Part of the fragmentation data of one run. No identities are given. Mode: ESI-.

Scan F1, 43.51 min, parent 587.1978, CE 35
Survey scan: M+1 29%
[173.010, 11];[174.182, 7];[197.129, 2];[347.417, 3];[399.115, 2];[413.186, 24];[414.142, 52];[415.192, 16];[417.242, 3];[431.152, 45];[432.188, 100];[433.191, 30];[447.239, 2];[449.165, 7];[450.318, 18];[451.218, 6];[527.455, 2];[543.039, 2];[544.775, 2];[545.416, 4];[570.252, 3];[571.325, 7].

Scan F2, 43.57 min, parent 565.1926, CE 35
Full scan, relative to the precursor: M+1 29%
[207.124, 1];[309.171, 1];[324.238, 1];[327.272, 63];[339.143, 100];[356.784, 17];[505.184, 2];[518.816, 3].

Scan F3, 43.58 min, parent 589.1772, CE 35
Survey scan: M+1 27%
[173.129, 13];[174.106, 4];[301.125, 6];[399.225, 3];[413.226, 31];[414.167, 43];[415.092, 19];[417.189, 9];[431.201, 41];[432.123, 100];[433.230, 38];[447.143, 8];[449.290, 7];[450.232, 23];[451.154, 8];[483.281, 4];[540.389, 5];[543.231, 6];[545.198, 11];[559.269, 4];[570.186, 7];[571.233, 11].

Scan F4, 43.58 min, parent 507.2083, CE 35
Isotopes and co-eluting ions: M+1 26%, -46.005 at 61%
[161.062, 1];[175.107, 2];[327.315, 1];[331.242, 2];[345.254, 1];[447.326, 3];[461.156, 100];[488.688, 1];[489.384, 3].

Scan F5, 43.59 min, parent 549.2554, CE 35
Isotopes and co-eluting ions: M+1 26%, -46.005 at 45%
[310.997, 4];[373.241, 1];[461.230, 1];[488.302, 1];[489.393, 2];[503.184, 100];[505.249, 2];[507.305, 2];[530.492, 2];[531.400, 6].

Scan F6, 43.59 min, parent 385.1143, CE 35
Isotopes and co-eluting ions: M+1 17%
[249.091, 10];[267.064, 100].

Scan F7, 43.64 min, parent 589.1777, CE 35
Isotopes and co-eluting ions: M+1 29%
[173.072, 29];[301.120, 58];[389.251, 14];[399.216, 20];[413.173, 33];[414.164, 69];[415.107, 45];[417.205, 46];[431.277, 60];[432.240, 100];[433.082, 74];[447.087, 46];[449.269, 15];[450.303, 32];[451.344, 16];[456.997, 16];[529.424, 23];[543.185, 16];[545.210, 74];[559.144, 21];[570.521, 28];[571.352, 89].

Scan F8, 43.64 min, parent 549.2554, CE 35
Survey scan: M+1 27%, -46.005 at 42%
[310.999, 4];[489.376, 2];[503.206, 100];[531.380, 2].

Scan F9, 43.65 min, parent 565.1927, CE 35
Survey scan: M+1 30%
[207.245, 5];[228.086, 9];[324.060, 4];[327.175, 42];[328.216, 62];[339.154, 100];[340.148, 94];[357.304, 3];[358.000, 18];[418.071, 3];[428.972, 3];[433.255, 7];[434.465, 3];[436.282, 3];[503.428, 3];[504.594, 8];[505.419, 8];[518.455, 3];[523.954, 3];[529.401, 4];[547.373, 27];[548.304, 7].

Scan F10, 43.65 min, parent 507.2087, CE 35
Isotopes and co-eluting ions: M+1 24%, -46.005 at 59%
[331.257, 2];[447.319, 2];[461.243, 100];[489.168, 4].

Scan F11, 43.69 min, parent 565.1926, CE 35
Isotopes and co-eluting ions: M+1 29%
[207.047, 2];[327.163, 57];[339.196, 100];[355.380, 1];[356.030, 2];[356.723, 18];[505.131, 2];[518.581, 5];[547.367, 2].

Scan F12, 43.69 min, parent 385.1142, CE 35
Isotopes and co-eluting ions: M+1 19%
[249.096, 8];[267.028, 100].

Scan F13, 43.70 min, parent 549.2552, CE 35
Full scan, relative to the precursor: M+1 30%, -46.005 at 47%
[200.962, 1];[220.880, 1];[253.163, 3];[292.986, 1];[311.121, 3];[343.256, 2];[369.265, 1];[373.237, 4];[387.151, 1];[416.413, 1];[417.231, 2];[445.126, 1];[487.460, 5];[488.537, 3];[489.307, 7];[503.191, 100];[505.335, 5];[506.313, 2];[507.262, 8];[513.306, 2];[530.202, 4];[531.355, 23].

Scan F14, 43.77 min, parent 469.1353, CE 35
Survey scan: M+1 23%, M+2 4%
[160.995, 8];[162.961, 2];[203.020, 2];[305.199, 4];[325.041, 100];[367.151, 13];[407.242, 2];[425.157, 2].

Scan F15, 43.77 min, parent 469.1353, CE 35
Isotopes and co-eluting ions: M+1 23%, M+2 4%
[160.960, 8];[162.109, 2];[203.880, 1];[305.166, 2];[306.215, 2];[325.111, 48];[326.083, 100];[367.118, 5];[368.128, 12];[382.369, 2];[408.113, 3];[424.995, 2];[426.147, 6];[452.245, 5].

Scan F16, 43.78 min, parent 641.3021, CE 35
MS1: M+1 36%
[301.242, 1];[302.230, 1];[405.349, 2];[447.351, 5];[465.280, 100];[579.502, 5];[581.321, 7];[597.395, 1];[623.308, 16].

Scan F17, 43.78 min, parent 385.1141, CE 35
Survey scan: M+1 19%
[249.138, 9];[267.155, 100].

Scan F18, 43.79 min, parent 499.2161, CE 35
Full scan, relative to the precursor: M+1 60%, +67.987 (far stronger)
[381.323, 2];[467.303, 5];[483.252, 100];[485.393, 2].

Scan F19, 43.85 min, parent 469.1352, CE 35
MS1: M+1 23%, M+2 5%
[161.015, 7];[163.120, 2];[305.139, 3];[325.107, 100];[367.052, 11];[407.084, 2];[425.042, 3].

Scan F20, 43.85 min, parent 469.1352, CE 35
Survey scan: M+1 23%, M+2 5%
[160.918, 10];[162.067, 3];[163.049, 2];[164.016, 1];[203.033, 2];[305.144, 3];[306.269, 3];[325.143, 56];[326.095, 100];[367.167, 5];[368.189, 13];[408.147, 2];[426.164, 3];[452.383, 4];[453.232, 2].

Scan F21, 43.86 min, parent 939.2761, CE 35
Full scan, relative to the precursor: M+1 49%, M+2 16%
[429.209, 32];[449.203, 44];[475.400, 22];[504.494, 24];[509.619, 24];[599.378, 48];[652.363, 30];[731.129, 58];[735.374, 100];[759.253, 22];[763.651, 42];[801.090, 22];[875.295, 66];[895.726, 78];[897.166, 24];[921.203, 99].

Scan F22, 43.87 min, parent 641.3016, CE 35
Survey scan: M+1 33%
[301.113, 2];[302.210, 2];[303.153, 1];[405.265, 3];[447.399, 6];[465.310, 100];[579.383, 6];[581.415, 6];[623.261, 15].

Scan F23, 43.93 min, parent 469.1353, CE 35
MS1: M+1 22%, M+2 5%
[161.000, 7];[162.979, 2];[203.044, 1];[305.235, 4];[325.097, 100];[367.124, 13];[407.117, 1];[425.127, 2].

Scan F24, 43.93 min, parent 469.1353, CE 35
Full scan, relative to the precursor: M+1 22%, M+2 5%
[158.957, 1];[161.046, 9];[162.114, 2];[163.087, 2];[203.059, 1];[204.103, 1];[224.980, 1];[305.164, 4];[306.254, 2];[325.173, 100];[326.123, 63];[367.201, 13];[368.179, 9];[381.250, 1];[408.345, 2];[425.125, 2];[426.152, 3].

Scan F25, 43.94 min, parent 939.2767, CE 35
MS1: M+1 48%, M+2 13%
[299.301, 15];[446.293, 53];[578.811, 27];[591.521, 35];[620.046, 24];[622.796, 23];[645.203, 13];[763.382, 53];[765.486, 50];[841.138, 16];[859.365, 15];[879.413, 20];[907.565, 15];[921.500, 100].

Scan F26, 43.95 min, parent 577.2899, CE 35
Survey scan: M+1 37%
[163.018, 1];[315.243, 2];[379.188, 1];[401.352, 1];[413.101, 19];[415.295, 3];[419.262, 2];[431.161, 12];[433.078, 3];[445.222, 2];[453.372, 1];[461.323, 8];[487.181, 2];[489.775, 3];[513.381, 100];[515.262, 2];[516.600, 2];[517.441, 2];[531.038, 61];[533.412, 5];[535.221, 2];[559.344, 13].

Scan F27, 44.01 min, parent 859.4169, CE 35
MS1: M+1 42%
[359.354, 4];[503.399, 4];[519.468, 2];[520.490, 4];[521.498, 17];[552.399, 2];[664.607, 2];[665.494, 2];[679.396, 2];[681.341, 4];[682.567, 10];[683.401, 31];[697.292, 4];[779.464, 3];[797.487, 3];[799.490, 6];[822.368, 2];[823.440, 6];[828.389, 2];[829.399, 4];[840.418, 31];[841.404, 100].

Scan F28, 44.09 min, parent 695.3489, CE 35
[269.055, 100];[311.163, 4];[357.385, 1];[401.210, 1];[431.190, 6];[443.126, 11];[519.280, 3];[545.305, 12];[563.164, 14];[575.270, 2];[635.449, 1];[651.232, 2];[677.250, 8].

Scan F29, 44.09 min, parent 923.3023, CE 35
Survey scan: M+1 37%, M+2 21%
[599.256, 33];[641.273, 3];[671.245, 1];[701.305, 12];[743.200, 2];[761.335, 100].

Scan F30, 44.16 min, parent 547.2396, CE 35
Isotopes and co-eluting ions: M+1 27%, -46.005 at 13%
[193.093, 2];[221.124, 2];[293.176, 3];[311.055, 24];[329.385, 1];[337.191, 1];[371.205, 2];[415.206, 2];[447.482, 1];[487.263, 3];[500.841, 4];[503.220, 100];[505.306, 3];[528.425, 1];[529.253, 4].

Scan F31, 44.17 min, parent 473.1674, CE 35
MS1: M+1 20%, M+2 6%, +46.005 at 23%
[148.986, 5];[160.931, 1];[164.049, 10];[173.119, 1];[179.035, 21];[191.072, 12];[223.128, 1];[233.058, 30];[267.852, 2];[293.173, 100];[341.109, 2];[399.048, 5];[413.163, 2];[427.058, 2];[431.309, 1];[437.282, 3].

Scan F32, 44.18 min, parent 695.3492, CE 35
[268.145, 2];[269.085, 100];[311.177, 6];[337.181, 3];[355.135, 1];[401.222, 1];[431.195, 4];[443.217, 11];[473.239, 1];[501.353, 1];[519.347, 8];[545.177, 17];[563.267, 19];[575.237, 2];[634.912, 1];[635.546, 1];[651.367, 3];[677.364, 11].

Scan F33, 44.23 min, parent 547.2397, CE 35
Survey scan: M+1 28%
[160.890, 3];[175.077, 1];[191.045, 4];[220.970, 6];[250.832, 4];[293.179, 11];[311.018, 100];[371.274, 1];[487.324, 2];[500.371, 2];[501.067, 4];[503.208, 52];[529.212, 3].

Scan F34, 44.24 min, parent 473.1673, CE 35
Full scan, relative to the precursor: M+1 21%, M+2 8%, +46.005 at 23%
[149.077, 4];[163.931, 11];[179.001, 21];[191.132, 9];[233.040, 29];[269.029, 3];[293.152, 100];[341.167, 1];[399.203, 7];[413.225, 2];[417.101, 2];[427.078, 1].

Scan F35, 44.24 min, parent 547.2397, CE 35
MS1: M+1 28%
[175.023, 13];[193.015, 21];[209.232, 14];[232.978, 11];[311.032, 73];[325.147, 19];[371.302, 81];[372.335, 13];[415.202, 28];[469.185, 12];[485.171, 23];[486.164, 14];[487.105, 51];[488.367, 19];[502.083, 11];[503.339, 43];[504.240, 73];[505.223, 42];[506.296, 23];[511.555, 23];[529.280, 100];[530.264, 30].

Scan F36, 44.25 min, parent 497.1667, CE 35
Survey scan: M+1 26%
[153.059, 4];[163.022, 100];[171.044, 11];[177.076, 8];[189.095, 23];[195.141, 12];[213.137, 4];[219.125, 2];[225.168, 2];[231.151, 6];[237.051, 7];[255.130, 4];[273.123, 14];[301.252, 2];[315.147, 8];[325.150, 11];[333.194, 60];[335.247, 2];[359.202, 2];[434.303, 3];[437.223, 3];[479.182, 68].

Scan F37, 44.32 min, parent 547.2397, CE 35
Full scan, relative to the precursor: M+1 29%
[160.940, 3];[191.089, 2];[220.840, 9];[251.145, 3];[274.998, 2];[281.020, 1];[293.167, 10];[310.966, 100];[371.180, 2];[487.274, 1];[500.121, 2];[500.900, 4];[503.161, 16];[505.388, 1];[528.470, 1];[529.351, 2].

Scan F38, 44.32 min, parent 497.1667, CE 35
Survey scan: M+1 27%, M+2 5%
[151.124, 4];[153.025, 2];[163.080, 100];[171.083, 12];[177.111, 9];[189.108, 24];[195.094, 13];[209.224, 1];[213.080, 4];[219.063, 5];[225.099, 1];[231.176, 7];[236.986, 10];[255.089, 3];[273.180, 19];[315.220, 5];[325.164, 9];[333.149, 71];[359.109, 2];[437.311, 2];[453.225, 1];[479.213, 85].

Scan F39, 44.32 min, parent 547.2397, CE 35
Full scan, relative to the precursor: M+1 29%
[174.899, 8];[193.000, 13];[209.098, 22];[215.243, 8];[221.119, 7];[293.254, 10];[311.179, 37];[325.357, 9];[329.186, 12];[337.247, 9];[361.372, 13];[367.331, 8];[371.312, 67];[415.209, 32];[485.217, 14];[487.152, 43];[488.075, 11];[503.382, 28];[504.211, 29];[505.165, 24];[529.133, 100];[530.289, 43].

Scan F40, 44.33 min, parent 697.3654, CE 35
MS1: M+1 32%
[269.059, 7];[270.084, 9];[341.382, 13];[359.421, 14];[503.366, 26];[520.419, 8];[521.319, 44];[546.253, 4];[561.448, 3];[577.251, 3];[578.399, 2];[579.415, 3];[617.240, 6];[635.213, 3];[636.423, 2];[637.503, 8];[652.273, 3];[653.180, 6];[661.494, 3];[667.369, 3];[678.334, 31];[679.301, 100].

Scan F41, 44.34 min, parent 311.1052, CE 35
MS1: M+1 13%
[101.059, 1];[126.890, 1];[146.969, 33];[160.882, 2];[176.981, 1];[181.162, 2];[191.133, 2];[203.118, 1];[249.134, 3];[250.912, 1];[267.071, 2];[268.150, 6];[275.183, 6];[281.199, 5];[283.088, 100];[284.072, 2];[293.226, 7];[294.173, 2];[296.221, 4].

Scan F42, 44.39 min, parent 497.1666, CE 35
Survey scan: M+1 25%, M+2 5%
[151.061, 3];[153.060, 4];[162.983, 100];[170.994, 13];[177.132, 8];[189.011, 29];[192.987, 2];[195.092, 19];[209.236, 2];[213.019, 5];[219.056, 9];[231.057, 7];[237.159, 9];[255.139, 3];[273.125, 16];[315.131, 9];[325.169, 6];[333.104, 73];[359.229, 1];[437.121, 5];[453.262, 3];[479.271, 86].

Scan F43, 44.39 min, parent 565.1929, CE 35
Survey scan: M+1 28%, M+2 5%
[207.020, 1];[223.128, 1];[229.043, 1];[269.124, 3];[270.095, 4];[271.149, 2];[324.384, 1];[327.242, 55];[339.230, 100];[354.963, 1];[356.300, 4];[356.903, 19];[361.357, 1];[403.107, 3];[433.232, 1];[505.177, 5];[518.435, 6];[519.303, 3];[520.542, 1];[523.263, 2];[546.395, 1];[547.389, 5].

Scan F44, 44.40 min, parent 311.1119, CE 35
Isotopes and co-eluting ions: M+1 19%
[103.074, 10];[121.894, 2];[126.163, 3];[146.971, 42];[148.093, 4];[161.121, 5];[174.837, 3];[183.126, 3];[202.829, 3];[223.036, 5];[229.079, 2];[237.097, 2];[245.157, 4];[251.169, 5];[267.189, 20];[268.142, 32];[275.093, 7];[281.068, 2];[283.101, 100];[293.195, 22];[295.201, 4];[296.125, 12].

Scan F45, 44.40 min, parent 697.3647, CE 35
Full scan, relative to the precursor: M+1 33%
[269.184, 7];[270.114, 4];[337.133, 3];[341.319, 9];[359.310, 20];[503.315, 29];[509.296, 2];[519.470, 2];[520.636, 9];[521.369, 46];[546.246, 3];[574.458, 3];[579.246, 5];[617.445, 10];[635.417, 3];[637.253, 15];[652.202, 6];[653.310, 4];[661.425, 4];[667.449, 5];[678.535, 53];[679.450, 100].

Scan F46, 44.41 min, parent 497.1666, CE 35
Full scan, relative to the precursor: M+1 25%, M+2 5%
[163.042, 96];[164.102, 47];[170.996, 13];[177.053, 8];[178.096, 7];[189.019, 23];[190.036, 8];[195.098, 10];[196.156, 6];[231.043, 5];[237.074, 10];[238.126, 6];[273.170, 13];[274.142, 10];[316.208, 5];[326.189, 5];[333.248, 37];[334.283, 46];[438.239, 6];[454.265, 10];[479.137, 9];[480.202, 100].

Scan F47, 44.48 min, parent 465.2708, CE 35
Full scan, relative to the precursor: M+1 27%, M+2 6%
[285.303, 28];[301.231, 2];[303.331, 100];[327.357, 3];[333.088, 1];[447.408, 39].

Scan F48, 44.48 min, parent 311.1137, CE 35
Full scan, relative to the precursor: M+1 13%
[98.998, 9];[149.127, 4];[153.155, 12];[185.085, 4];[186.962, 6];[188.130, 5];[190.979, 6];[195.001, 4];[224.974, 22];[231.055, 7];[239.002, 16];[248.743, 3];[251.226, 21];[267.073, 40];[268.247, 69];[282.289, 17];[283.233, 100];[284.225, 5];[292.331, 5];[293.181, 20];[296.111, 57].

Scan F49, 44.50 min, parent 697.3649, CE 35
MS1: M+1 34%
[341.351, 7];[359.401, 9];[415.311, 2];[502.428, 2];[503.465, 15];[520.294, 5];[521.439, 39];[535.384, 3];[561.306, 2];[574.298, 2];[579.497, 2];[617.448, 4];[635.011, 2];[636.349, 4];[637.485, 9];[652.131, 4];[653.240, 3];[660.382, 3];[661.233, 4];[667.443, 5];[678.349, 33];[679.401, 100].

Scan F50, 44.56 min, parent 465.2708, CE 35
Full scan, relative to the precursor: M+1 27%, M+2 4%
[283.331, 1];[285.351, 28];[301.325, 1];[303.278, 100];[317.331, 2];[327.303, 3];[345.301, 1];[447.336, 40].

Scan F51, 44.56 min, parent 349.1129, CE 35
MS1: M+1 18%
[155.069, 23];[187.175, 2];[205.199, 13];[223.148, 6];[267.137, 100];[268.269, 7];[305.193, 13];[330.162, 2];[331.243, 15].

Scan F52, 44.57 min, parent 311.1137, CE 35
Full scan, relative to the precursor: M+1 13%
[147.195, 21];[179.140, 21];[183.047, 32];[184.046, 8];[223.004, 7];[225.168, 27];[253.020, 14];[265.063, 9];[266.937, 23];[268.051, 100];[271.210, 8];[283.183, 74];[291.010, 9];[293.355, 91];[295.189, 8];[296.352, 48].

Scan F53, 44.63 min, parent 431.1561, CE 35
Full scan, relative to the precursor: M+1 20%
[179.154, 6];[216.946, 7];[269.100, 100];[298.301, 33];[311.259, 93];[316.983, 6];[370.858, 21];[385.053, 11];[387.294, 7];[389.095, 29];[399.018, 31];[412.422, 10].

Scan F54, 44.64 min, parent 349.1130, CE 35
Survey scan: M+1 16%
[98.926, 6];[155.170, 22];[156.150, 1];[187.209, 2];[205.136, 13];[223.108, 5];[267.142, 100];[268.126, 9];[269.251, 1];[304.106, 2];[305.268, 13];[330.295, 2];[331.252, 19].

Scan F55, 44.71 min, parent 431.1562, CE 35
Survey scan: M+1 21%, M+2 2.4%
[137.071, 22];[151.861, 7];[251.239, 20];[267.269, 10];[269.281, 100];[285.237, 17];[287.134, 10];[298.058, 21];[298.880, 23];[311.151, 56];[341.244, 46];[344.318, 14];[370.154, 18];[371.261, 29];[384.838, 14];[387.295, 11];[388.399, 27];[389.378, 60];[395.691, 8];[399.062, 65];[403.199, 7];[413.301, 10].

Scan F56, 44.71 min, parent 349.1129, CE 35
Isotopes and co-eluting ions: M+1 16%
[98.992, 7];[155.070, 19];[156.145, 2];[187.173, 2];[205.137, 15];[223.176, 5];[267.151, 100];[268.234, 8];[269.336, 1];[304.031, 2];[305.252, 12];[330.329, 2];[331.216, 18].

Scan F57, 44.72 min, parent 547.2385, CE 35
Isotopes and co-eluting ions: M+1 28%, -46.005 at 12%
[191.067, 2];[192.958, 2];[292.987, 7];[311.047, 28];[325.237, 4];[329.276, 3];[337.226, 2];[371.191, 8];[384.674, 3];[385.285, 10];[415.178, 2];[429.217, 3];[487.296, 13];[500.592, 14];[501.200, 25];[503.199, 8];[505.361, 3];[511.415, 3];[512.297, 4];[528.375, 100];[529.335, 39];[530.318, 3].

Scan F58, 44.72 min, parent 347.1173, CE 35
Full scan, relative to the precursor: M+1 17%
[155.146, 21];[167.135, 2];[187.186, 1];[205.185, 12];[223.099, 5];[267.126, 100];[303.114, 12];[328.321, 1];[329.164, 20].

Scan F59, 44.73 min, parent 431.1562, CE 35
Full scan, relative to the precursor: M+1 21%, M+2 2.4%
[153.173, 15];[215.190, 8];[217.253, 7];[252.212, 12];[268.206, 20];[270.748, 12];[300.348, 11];[311.064, 11];[312.175, 17];[341.979, 9];[359.914, 12];[371.027, 31];[373.361, 16];[387.254, 18];[388.330, 100];[390.312, 6];[395.227, 22];[400.269, 18];[403.058, 14];[414.203, 39];[417.240, 60];[418.108, 25].

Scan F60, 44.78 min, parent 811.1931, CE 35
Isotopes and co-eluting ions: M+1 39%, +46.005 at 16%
[605.248, 2];[634.496, 1];[673.258, 1];[767.243, 100].

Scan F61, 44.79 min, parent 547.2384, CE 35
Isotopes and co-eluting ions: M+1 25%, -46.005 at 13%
[175.034, 8];[193.110, 4];[223.084, 8];[235.146, 6];[293.227, 5];[295.140, 8];[311.029, 24];[325.140, 24];[329.012, 7];[371.267, 16];[385.209, 100];[429.286, 5];[443.182, 5];[461.143, 6];[487.228, 24];[500.462, 5];[501.230, 38];[502.672, 4];[503.332, 15];[505.356, 5];[528.341, 57];[529.343, 39].

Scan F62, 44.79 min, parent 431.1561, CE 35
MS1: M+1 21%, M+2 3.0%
[136.915, 12];[159.208, 11];[252.098, 11];[269.041, 91];[270.326, 45];[277.110, 13];[281.050, 18];[298.314, 18];[312.321, 16];[327.217, 17];[341.396, 6];[358.805, 23];[361.173, 9];[371.192, 34];[372.337, 9];[385.165, 12];[386.293, 33];[388.348, 100];[390.322, 14];[396.480, 16];[403.687, 12];[414.203, 23].

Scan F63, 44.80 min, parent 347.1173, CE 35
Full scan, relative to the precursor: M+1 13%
[155.160, 24];[164.937, 1];[167.138, 3];[185.084, 1];[187.225, 1];[205.200, 13];[223.077, 5];[267.241, 100];[303.246, 13];[328.020, 1];[329.110, 20];[331.954, 1].

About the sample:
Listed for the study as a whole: Petroselinum crispum, blank sample
Acquired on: LTQ-FT (Thermo Fisher Scientific)
Sample: organism: Petroselinum crispum; tissue: shoot; treatment: greenhouse grown, 34S labeled; cultivar: Paramount
Title: LC-MS analysis of parsley
